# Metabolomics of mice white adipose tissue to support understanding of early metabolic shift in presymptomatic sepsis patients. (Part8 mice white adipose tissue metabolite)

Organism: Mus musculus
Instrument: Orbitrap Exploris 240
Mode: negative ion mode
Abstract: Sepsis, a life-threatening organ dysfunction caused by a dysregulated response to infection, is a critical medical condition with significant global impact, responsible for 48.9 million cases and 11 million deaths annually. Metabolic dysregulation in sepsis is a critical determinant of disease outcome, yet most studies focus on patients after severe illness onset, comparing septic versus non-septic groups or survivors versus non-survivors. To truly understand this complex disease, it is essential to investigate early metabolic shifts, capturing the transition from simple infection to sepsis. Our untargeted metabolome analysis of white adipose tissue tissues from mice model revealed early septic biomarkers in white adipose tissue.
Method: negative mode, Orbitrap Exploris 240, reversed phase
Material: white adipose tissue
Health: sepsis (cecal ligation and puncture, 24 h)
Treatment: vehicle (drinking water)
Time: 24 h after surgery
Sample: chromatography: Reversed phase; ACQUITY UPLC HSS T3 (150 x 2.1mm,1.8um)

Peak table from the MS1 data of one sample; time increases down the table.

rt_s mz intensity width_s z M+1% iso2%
349 382.101 1.0e5 3 - - -
349 385.008 7.5e4 5 - - -
349 669.791 7.0e4 3 - - -
349 386.204 6.8e4 3 - - -
350 348.160 1.4e5 3 - - -
350 392.035 1.1e5 2 - - -
350 272.162 1.1e5 4 - - -
350 352.151 6.1e4 3 - - -
350 332.032 2.3e5 3 - - -
350 286.177 2.1e5 5 1 18 -
350 215.868 1.9e5 11 - - -
350 322.003 1.7e5 2 - - -
351 366.016 4.0e5 3 - - -
351 245.114 3.0e5 3 - - -
351 355.987 2.5e5 3 - - -
351 227.104 1.2e5 3 - - -
352 327.986 3.5e5 3 - - -
352 343.199 3.0e5 3 - - -
352 318.149 2.3e5 3 - - -
352 473.147 1.6e5 3 - - -
352 512.113 1.4e5 3 - - -
352 344.183 1.3e5 3 - - -
352 298.141 1.3e5 3 - - -
352 290.013 1.2e5 3 - - -
352 269.112 1.2e5 3 - - -
352 342.052 1.0e5 3 - - -
352 130.087 8.6e4 4 - - -
352 420.235 8.6e4 3 - - -
352 509.124 8.1e4 3 - - -
352 334.023 6.6e4 3 - - -
352 457.192 6.6e4 3 - - -
352 301.050 3.2e5 3 - - -
352 403.256 2.9e5 3 - - -
352 291.021 2.9e5 3 - - -
352 300.042 2.5e5 3 - - -
352 326.998 2.0e5 3 - - -
352 305.081 1.4e5 3 - - -
352 399.272 1.3e5 3 - - -
352 446.980 1.2e5 3 - - -
352 328.994 1.1e5 3 - - -
352 303.050 1.0e5 3 - - -
352 344.051 1.0e5 3 - - -
352 317.094 1.0e5 3 - - -
352 157.135 9.0e4 3 - - -
352 293.018 8.1e4 3 - - -
352 414.034 7.7e4 3 - - -
352 359.193 6.9e4 3 - - -
352 369.037 6.2e4 3 - - -
353 433.267 2.4e5 3 - - -
353 486.179 2.0e5 3 - - -
353 522.157 2.0e5 2 1 27 -
353 332.014 7.1e4 3 - - -
353 557.331 6.3e4 3 - - -
353 450.246 6.3e4 3 - - -
353 321.985 6.0e4 4 - - -
354 345.128 4.1e5 3 - - -
354 463.278 3.8e5 3 - - -
354 304.130 2.4e5 3 - - -
354 356.000 1.5e5 3 - - -
354 322.020 1.4e5 3 - - -
354 516.189 1.4e5 3 - - -
354 357.997 1.0e5 3 - - -
354 321.031 9.8e4 3 - - -
354 440.150 8.5e4 3 - - -
354 911.947 7.8e4 3 2 107 -
354 357.008 7.2e4 3 - - -
354 500.284 6.6e4 3 - - -
354 333.060 6.6e4 3 - - -
354 308.864 5.9e4 9 - - -
354 453.247 1.2e5 3 - - -
354 445.195 8.8e4 3 - - -
354 471.208 8.3e4 3 - - -
354 401.204 5.8e4 3 - - -
355 318.110 3.2e5 3 - - -
355 387.189 2.9e5 3 - - -
355 391.198 1.7e5 3 - - -
355 227.894 1.7e5 13 - - -
355 211.918 1.3e5 15 - - -
355 127.870 1.2e5 10 - - -
355 424.007 1.0e5 3 - - -
355 430.181 1.0e5 3 - - -
355 331.178 6.5e4 3 - - -
355 405.251 6.4e4 3 - - -
355 391.163 6.3e4 3 - - -
355 338.149 5.9e4 4 - - -
356 542.241 8.0e4 3 - - -
356 149.887 7.3e4 12 - - -
356 343.130 4.1e5 3 1 20 -
356 457.123 1.5e5 3 - - -
356 456.030 1.1e5 3 - - -
356 446.001 6.8e4 3 - - -
357 391.210 2.4e5 3 - - -
357 534.232 1.4e5 3 - - -
357 425.100 8.1e4 4 1 24 -
358 374.078 4.0e5 3 - - -
358 364.049 2.4e5 3 - - -
358 286.177 2.1e5 3 - - -
358 459.319 1.3e5 3 - - -
358 386.205 1.2e5 3 - - -
358 354.021 1.2e5 3 - - -
